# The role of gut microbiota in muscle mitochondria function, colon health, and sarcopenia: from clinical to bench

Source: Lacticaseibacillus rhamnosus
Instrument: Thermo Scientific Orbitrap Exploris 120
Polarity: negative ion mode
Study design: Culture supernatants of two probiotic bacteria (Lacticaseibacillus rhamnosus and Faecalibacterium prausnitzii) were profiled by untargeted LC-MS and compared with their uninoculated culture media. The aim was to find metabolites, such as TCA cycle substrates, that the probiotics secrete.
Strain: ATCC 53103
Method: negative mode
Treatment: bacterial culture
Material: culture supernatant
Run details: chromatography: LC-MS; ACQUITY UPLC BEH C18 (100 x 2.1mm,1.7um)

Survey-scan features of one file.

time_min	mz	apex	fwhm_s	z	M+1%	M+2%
3.04	347.1	1.3e6	5	-	-	-
3.04	204.1	1.2e6	2	-	-	-
3.04	501.3	1.2e6	3	-	-	-
3.04	202.1	9.1e5	3	-	-	-
3.04	496.2	6.0e5	4	1	44	-
3.04	514.2	4.5e5	3	-	-	-
3.04	370.1	2.8e5	10	-	-	-
3.04	112.0	1.5e5	19	-	-	-
3.05	462.0	1.2e6	3	1	12	-
3.06	283.1	5.6e5	3	-	-	-
3.07	278.1	1.2e6	4	-	-	-
3.07	337.1	9.2e5	2	-	-	-
3.07	422.0	7.7e5	2	-	-	-
3.07	277.0	3.0e5	3	-	-	-
3.08	229.1	7.5e5	5	-	-	-
3.08	435.0	5.8e5	3	-	-	-
3.08	206.1	4.0e5	3	-	-	-
3.08	504.2	2.2e5	2	-	-	-
3.08	216.0	2.2e5	4	-	-	-
3.08	297.2	1.2e5	5	-	-	-
3.10	317.0	1.7e5	3	-	-	-
3.10	482.9	1.4e5	3	-	-	-
3.10	467.0	1.2e5	4	-	-	-
3.10	334.1	8.3e4	5	-	-	-
3.11	605.9	1.3e6	3	1	15	-
3.11	844.8	1.3e6	3	1	24	24
3.11	267.1	1.3e6	3	-	-	-
3.11	686.8	1.3e6	3	1	22	-
3.11	140.0	1.2e6	3	-	-	-
3.11	703.9	1.1e6	3	-	-	-
3.11	310.9	9.7e5	3	-	-	-
3.11	228.1	9.3e5	5	-	-	-
3.11	588.8	7.6e5	3	-	-	-
3.11	940.8	6.9e5	3	1	30	-
3.11	784.8	6.5e5	3	1	29	-
3.11	383.0	6.3e5	3	-	-	-
3.11	688.8	5.9e5	3	-	-	-
3.11	801.9	5.9e5	3	-	-	-
3.11	480.9	5.6e5	3	-	-	-
3.11	748.9	5.5e5	3	-	-	-
3.11	561.0	5.5e5	3	1	52	-
3.11	335.9	5.3e5	3	-	-	-
3.11	897.9	5.1e5	3	-	-	-
3.11	942.8	4.6e5	3	-	-	-
3.11	786.8	4.5e5	3	-	-	-
3.11	882.8	4.5e5	3	1	35	-
3.11	980.7	3.7e5	3	-	-	-
3.11	982.7	3.6e5	3	-	-	-
3.11	433.9	3.5e5	3	-	-	-
3.11	598.3	3.5e5	3	-	-	-
3.11	884.8	3.3e5	3	-	-	-
3.11	1038.8	3.2e5	3	-	-	-
3.11	590.8	3.2e5	3	-	-	-
3.11	294.1	2.9e5	5	-	-	-
3.11	192.0	2.9e5	3	-	-	-
3.11	578.9	2.9e5	3	-	-	-
3.11	312.9	2.6e5	5	-	-	-
3.11	436.9	2.5e5	5	-	-	-
3.11	741.9	2.4e5	3	-	-	-
3.11	676.9	2.1e5	2	-	-	-
3.11	1078.7	1.8e5	3	-	-	-
3.11	1040.8	1.8e5	3	-	-	-
3.11	281.2	1.7e5	5	-	-	-
3.11	499.3	1.7e5	7	-	-	-
3.11	301.1	1.6e5	2	-	-	-
3.11	944.8	1.3e5	2	-	-	-
3.11	195.0	1.3e5	3	-	-	-
3.11	788.8	1.2e5	4	-	-	-
3.11	1080.7	1.1e5	3	-	-	-
3.12	812.4	1.8e5	5	-	-	-
3.14	450.0	5.0e5	3	-	-	-
3.14	548.0	2.9e5	4	-	-	-
3.14	309.1	2.1e5	4	-	-	-
3.14	227.1	1.9e5	6	-	-	-
3.15	274.1	2.1e5	2	-	-	-
3.15	284.2	1.7e5	6	-	-	-
3.15	297.2	9.4e4	2	-	-	-
3.15	273.1	8.8e4	4	-	-	-
3.15	475.1	6.7e4	2	-	-	-
3.15	330.1	6.0e4	6	-	-	-
3.15	394.9	3.7e4	4	-	-	-
3.16	594.3	1.5e6	3	1	30	-
3.16	580.3	1.0e6	4	1	28	-
3.16	199.1	9.1e5	3	-	-	-
3.16	269.1	7.7e5	3	-	-	-
3.16	160.0	5.5e5	7	-	-	-
3.16	365.2	5.5e5	3	-	-	-
3.16	390.1	3.9e5	5	-	-	-
3.16	275.1	3.6e5	4	-	-	-
3.16	283.1	3.5e5	4	-	-	-
3.16	457.2	2.9e5	2	-	-	-
3.16	307.1	1.4e5	2	-	-	-
3.16	224.2	9.7e4	7	-	-	-
3.16	435.2	9.3e4	7	-	-	-
3.16	373.2	7.2e4	3	-	-	-
3.16	405.2	6.0e4	7	-	-	-
3.16	374.2	5.6e4	3	-	-	-
3.16	787.3	4.9e4	5	-	-	-
3.17	133.1	8.6e5	2	-	-	-
3.17	469.2	6.9e5	3	1	26	7
3.17	584.3	5.7e5	3	1	34	-
3.17	610.3	3.2e5	3	1	44	-
3.17	331.2	3.2e5	3	-	-	-
3.17	152.0	3.1e5	3	-	-	-
3.17	339.0	2.9e5	3	-	-	-
3.17	426.2	2.9e5	5	-	-	-
3.17	487.3	2.8e5	4	-	-	-
3.17	375.2	2.2e5	4	-	-	-
3.17	610.8	1.9e5	3	-	-	-
3.17	299.1	1.7e5	4	-	-	-
3.17	601.3	1.6e5	6	-	-	-
3.17	294.9	1.5e5	6	-	-	-
3.17	223.0	1.0e5	3	-	-	-
3.17	371.2	1.0e5	6	-	-	-
3.17	169.1	1.0e5	19	-	-	-
3.17	633.3	9.9e4	3	-	-	-
3.17	279.0	7.7e4	3	-	-	-
3.17	170.0	6.8e4	3	-	-	-
3.17	240.1	6.7e4	8	-	-	-
3.17	632.3	5.7e4	3	-	-	-
3.17	249.1	5.5e4	3	-	-	-
3.17	279.3	4.5e4	12	-	-	-
3.17	650.3	4.3e4	3	-	-	-
3.17	446.2	3.4e4	3	-	-	-
3.18	506.2	1.2e6	3	1	22	-
3.18	349.2	1.1e6	5	1	17	6
3.18	281.2	1.6e5	18	-	-	-
3.18	132.0	1.5e5	5	-	-	-
3.18	318.1	1.1e5	4	-	-	-
3.18	321.1	5.0e4	9	-	-	-
3.19	202.1	1.5e6	8	-	-	-
3.19	258.1	1.5e6	3	-	-	-
3.19	214.1	1.4e6	3	-	-	-
3.19	196.1	8.1e5	3	1	9	-
3.19	343.1	7.4e5	3	-	-	-
3.19	341.2	3.8e5	5	-	-	-
3.19	513.3	3.4e5	3	-	-	-
3.19	198.1	2.8e5	4	-	-	-
3.19	770.4	2.6e5	3	1	47	-
3.19	389.2	1.9e5	3	-	-	-
3.19	190.1	1.6e5	3	-	-	-
3.19	297.2	1.3e5	5	-	-	-
3.19	248.1	7.9e4	14	-	-	-
3.19	452.3	7.9e4	3	-	-	-
3.19	154.1	7.5e4	5	-	-	-
3.19	206.1	7.5e4	9	-	-	-
3.19	309.2	6.7e4	4	-	-	-
3.20	182.1	1.4e6	3	1	9	-
3.20	672.3	7.2e5	5	1	37	-
3.20	500.2	2.6e5	3	1	25	-
3.20	313.1	1.6e5	3	-	-	-
3.20	671.3	1.6e5	3	-	-	-
3.20	561.3	1.4e5	4	1	29	-
3.20	232.1	1.3e5	14	-	-	-
3.20	602.3	6.9e4	5	-	-	-
3.21	523.3	1.5e6	5	1	28	5
3.21	462.2	1.1e6	3	1	26	-
3.21	188.1	9.9e5	5	-	-	-
3.21	163.1	9.1e5	3	-	-	-
3.21	228.1	8.8e5	3	-	-	-
3.21	256.1	6.7e5	4	-	-	-
3.21	219.1	6.5e5	3	-	-	-
3.21	301.2	6.3e5	4	-	-	-
3.21	749.4	4.9e5	6	1	40	9
3.21	420.2	4.1e5	5	1	18	-
3.21	81.0	2.3e5	3	-	-	-
3.21	402.2	1.4e5	4	-	-	-
3.21	532.2	9.8e4	3	-	-	-
3.21	879.4	8.6e4	5	1	36	-
3.21	560.2	5.8e4	4	-	-	-
3.21	780.4	5.6e4	6	-	-	-
3.21	559.1	4.1e4	3	-	-	-
3.21	417.3	3.1e4	5	-	-	-
3.22	596.3	8.1e5	3	1	29	-
3.22	439.2	8.1e5	3	1	17	-
3.22	242.0	6.3e5	3	-	-	-
3.22	155.0	5.4e5	3	-	-	-
3.22	453.2	5.1e5	3	1	19	-
3.22	726.4	5.0e5	3	1	41	11
3.22	213.1	4.2e5	3	-	-	-
3.22	582.3	3.7e5	4	1	28	-
3.22	366.1	3.3e5	3	-	-	-
3.22	377.1	3.2e5	3	1	18	-
3.22	432.2	1.9e5	5	-	-	-
3.22	467.2	1.8e5	3	-	-	-
3.22	285.1	1.7e5	3	-	-	-
3.22	483.2	1.0e5	5	1	38	-
3.22	546.2	1.0e5	4	-	-	-
3.22	681.4	9.7e4	3	-	-	-
3.22	401.1	8.7e4	4	-	-	-
3.22	123.1	8.1e4	5	-	-	-
3.22	361.2	7.4e4	5	-	-	-
3.22	544.3	6.6e4	10	-	-	-
3.22	569.3	6.1e4	10	-	-	-
3.22	630.3	6.0e4	3	-	-	-
3.22	492.2	5.4e4	7	-	-	-
3.22	593.3	4.5e4	3	-	-	-
3.24	477.2	6.0e5	5	-	-	-
3.24	519.2	4.6e5	3	-	-	-
3.24	193.1	4.6e5	4	1	12	21
3.24	102.1	3.7e5	4	-	-	-
3.24	651.3	3.1e5	3	1	25	-
3.24	300.2	2.2e5	4	-	-	-
3.24	204.1	1.4e5	3	-	-	-
3.24	100.0	1.4e5	10	-	-	-
3.24	96.0	6.9e4	13	-	-	-
3.24	493.2	5.8e4	3	-	-	-
3.24	545.3	4.5e4	5	-	-	-
3.24	615.3	2.9e4	7	-	-	-
3.25	576.3	9.9e5	3	1	28	7
3.25	502.2	9.6e5	3	1	37	10
3.25	275.1	6.7e5	3	-	-	-
3.25	379.2	6.5e5	11	1	23	-
3.25	177.0	4.3e5	11	-	-	-
3.25	235.1	3.5e5	4	-	-	-
3.25	298.1	2.7e5	5	1	16	-
3.25	227.1	2.6e5	3	-	-	-
3.25	372.2	2.3e5	5	-	-	-
3.25	450.2	2.2e5	7	1	17	-
3.25	479.2	2.2e5	3	1	28	-
3.25	342.0	1.3e5	4	-	-	-
3.25	485.2	1.3e5	3	-	-	-
3.25	573.3	1.2e5	5	-	-	-
3.25	391.2	1.2e5	6	-	-	-
3.25	564.3	1.2e5	3	1	32	-
3.25	402.2	1.1e5	5	-	-	-
3.25	410.2	9.9e4	5	-	-	-
3.25	449.7	9.2e4	3	-	-	-
3.25	234.1	8.9e4	4	-	-	-
3.25	622.3	7.9e4	5	-	-	-
3.25	355.2	7.5e4	16	-	-	-
3.25	481.2	7.0e4	4	-	-	-
3.25	139.1	4.2e4	14	-	-	-
3.25	665.3	3.1e4	3	-	-	-
3.25	685.4	2.7e4	3	-	-	-
3.26	260.1	1.4e6	3	1	12	-
3.26	442.2	3.5e5	5	1	29	-
3.26	382.0	2.2e5	3	-	-	-
3.26	353.1	1.8e5	3	-	-	-
3.26	263.1	1.4e5	3	-	-	-
3.26	824.4	1.1e5	3	1	43	-
3.26	495.2	8.3e4	6	-	-	-
3.26	887.4	6.5e4	3	-	-	-
3.26	514.3	5.8e4	8	-	-	-
3.26	659.4	5.0e4	3	-	-	-
3.26	411.2	4.9e4	7	-	-	-
3.26	295.1	3.2e4	11	-	-	-
3.27	209.1	5.2e5	3	-	-	-
3.27	403.2	4.4e5	5	1	17	-
3.27	756.4	4.2e5	3	1	36	-
3.27	395.2	4.2e5	3	1	20	-
3.27	655.3	2.4e5	7	1	34	-
3.27	724.4	2.0e5	3	1	33	-
3.27	270.1	1.9e5	5	-	-	-
3.27	218.1	1.7e5	9	-	-	-
3.27	810.4	1.5e5	3	1	37	-
3.27	486.2	1.4e5	3	-	-	-
3.27	480.2	1.3e5	8	-	-	-
3.27	488.2	1.1e5	5	-	-	-
3.27	658.9	7.9e4	3	-	-	-
3.27	861.4	6.3e4	5	1	69	-
3.27	539.2	6.3e4	6	-	-	-
3.27	827.4	4.5e4	5	-	-	-
3.27	168.1	4.3e4	14	-	-	-
3.27	563.2	4.2e4	5	-	-	-
3.27	553.2	3.3e4	9	-	-	-
3.27	617.3	2.8e4	3	-	-	-
3.27	254.1	2.7e4	5	-	-	-
3.28	489.2	1.4e6	3	1	27	12
3.28	590.3	9.9e5	3	1	34	-
3.28	246.1	8.7e5	3	-	-	-
3.28	159.0	8.0e5	3	-	-	-
3.28	406.2	6.3e5	9	-	-	-
3.28	365.2	5.8e5	6	-	-	-
3.28	315.1	4.2e5	9	1	14	-
3.28	468.2	2.5e5	3	-	-	-
3.28	606.3	2.4e5	3	1	31	-
3.28	264.1	2.3e5	3	-	-	-
3.28	398.2	2.2e5	7	-	-	-
3.28	111.0	1.8e5	22	-	-	-
3.28	324.2	1.4e5	3	-	-	-
3.28	473.2	1.3e5	8	-	-	-
3.28	424.2	1.1e5	3	-	-	-
3.28	386.2	9.7e4	7	-	-	-
3.28	472.2	8.4e4	13	-	-	-
3.28	713.4	7.0e4	5	-	-	-
3.28	310.1	6.0e4	9	-	-	-
3.29	127.1	3.8e5	3	-	-	-
3.29	529.3	2.6e5	5	1	43	-
3.29	459.2	2.2e5	3	-	-	-
3.29	693.3	1.1e5	4	1	46	-
3.29	455.2	1.1e5	5	-	-	-
3.29	109.0	7.2e4	18	-	-	-
3.29	425.2	6.1e4	5	-	-	-
3.29	858.4	2.9e4	3	-	-	-
3.30	245.1	8.4e5	3	-	-	-
3.30	144.0	2.0e5	5	-	-	-
3.30	395.2	1.9e5	4	-	-	-
3.30	834.4	1.3e5	6	1	44	-
3.30	223.0	1.1e5	3	-	-	-
3.30	415.2	1.1e5	5	-	-	-
3.30	176.1	9.9e4	11	-	-	-
3.30	414.2	8.7e4	7	-	-	-
3.30	253.2	4.1e4	9	-	-	-
3.32	469.2	7.2e5	3	1	24	-
3.32	225.1	5.9e5	3	-	-	-
3.32	241.1	4.9e5	3	-	-	-
3.32	580.3	4.7e5	4	1	27	-
3.32	391.2	4.3e5	3	-	-	-
3.32	448.2	4.0e5	3	1	20	-
3.32	296.0	3.4e5	4	-	-	-
3.32	667.3	1.7e5	4	-	-	-
3.32	320.1	1.6e5	4	-	-	-
3.32	426.2	1.5e5	3	-	-	-
3.32	192.0	1.5e5	5	-	-	-
3.32	515.2	1.4e5	3	-	-	-
3.32	516.2	1.4e5	3	-	-	-
3.32	438.2	1.1e5	3	-	-	-
3.32	518.2	6.6e4	5	-	-	-
3.32	433.2	5.3e4	11	-	-	-
3.32	708.4	4.8e4	3	-	-	-
3.32	154.1	3.6e4	7	-	-	-
3.33	229.1	8.6e5	3	-	-	-
3.33	540.2	4.4e5	3	1	21	14
3.33	677.3	3.6e5	4	1	32	-
3.33	574.3	3.3e5	4	-	-	-
3.33	454.2	3.2e5	3	-	-	-
3.33	397.1	3.0e5	3	-	-	-
3.33	343.2	2.9e5	3	-	-	-
3.33	317.1	2.7e5	5	-	-	-
3.33	340.1	1.9e5	3	-	-	-
3.33	671.3	1.9e5	3	1	53	-
3.33	282.1	6.5e4	11	-	-	-
3.33	680.3	4.2e4	4	1	60	-
3.33	528.3	2.8e4	7	-	-	-
3.34	335.1	1.2e6	5	1	14	23
3.34	216.1	1.1e6	3	-	-	-
3.34	357.2	1.0e6	3	-	-	-
3.34	307.1	9.5e5	2	-	-	-
3.34	358.2	8.3e5	3	1	27	-
3.34	443.2	5.9e5	3	-	-	-
3.34	214.1	3.9e5	3	-	-	-
3.34	436.2	3.6e5	5	-	-	-
3.34	247.1	3.5e5	3	-	-	-
3.34	327.2	3.4e5	3	1	15	-
3.34	523.2	3.0e5	3	-	-	-
3.34	384.2	2.7e5	3	-	-	-
3.34	299.1	2.0e5	2	-	-	-
3.34	571.3	1.8e5	5	1	32	-
3.34	312.1	1.8e5	6	-	-	-
3.34	208.1	1.6e5	4	-	-	-
3.34	483.2	1.2e5	3	-	-	-
3.34	106.0	1.1e5	5	-	-	-
3.34	512.3	8.4e4	5	-	-	-
3.34	691.9	7.5e4	3	-	-	-
3.34	347.1	6.2e4	6	-	-	-
3.34	495.2	5.3e4	3	-	-	-
3.34	646.2	4.8e4	5	-	-	-
3.34	198.2	4.3e4	6	-	-	-
3.34	643.3	3.2e4	5	-	-	-
3.34	422.2	3.2e4	7	-	-	-
3.35	255.2	6.8e5	20	-	-	-
3.35	289.1	5.5e5	4	-	-	-
3.35	430.2	4.8e5	3	-	-	-
3.35	526.3	4.0e5	5	-	-	-
3.35	274.1	2.9e5	3	-	-	-
3.35	323.1	2.8e5	3	-	-	-
3.35	276.1	2.6e5	3	-	-	-
3.35	636.3	2.5e5	3	1	46	-
3.35	83.0	1.9e5	7	-	-	-
3.35	271.1	1.8e5	4	-	-	-
3.35	560.3	1.3e5	6	-	-	-
3.35	400.2	1.2e5	3	-	-	-
3.35	407.2	1.2e5	9	1	41	-
3.35	401.2	1.1e5	4	-	-	-
3.35	309.2	8.0e4	9	-	-	-
3.35	543.3	7.8e4	4	-	-	-
3.35	466.2	6.9e4	5	-	-	-
3.35	250.1	6.0e4	7	-	-	-
3.35	333.1	5.4e4	6	-	-	-
3.35	369.1	3.2e4	3	-	-	-
3.35	311.1	3.0e4	6	-	-	-
3.36	329.1	6.2e5	5	1	13	-
3.36	582.3	2.2e5	3	-	-	-
3.37	230.1	1.2e6	3	-	-	-
3.37	556.3	1.0e6	3	1	23	10
3.37	172.0	8.2e5	3	-	-	-
3.37	286.2	7.5e5	4	-	-	-
3.37	344.2	6.4e5	7	-	-	-
3.37	287.1	6.2e5	6	-	-	-
3.37	301.1	6.0e5	3	1	8	-
3.37	272.1	5.6e5	3	1	30	-
3.37	709.4	5.6e5	3	1	34	-
3.37	191.1	4.7e5	3	-	-	-
3.37	709.9	4.0e5	3	-	-	-
3.37	737.4	3.2e5	3	-	-	-
3.37	586.3	3.2e5	3	1	31	28
3.37	342.1	2.1e5	5	-	-	-
3.37	477.2	2.1e5	6	-	-	-
3.37	259.1	2.0e5	4	-	-	-
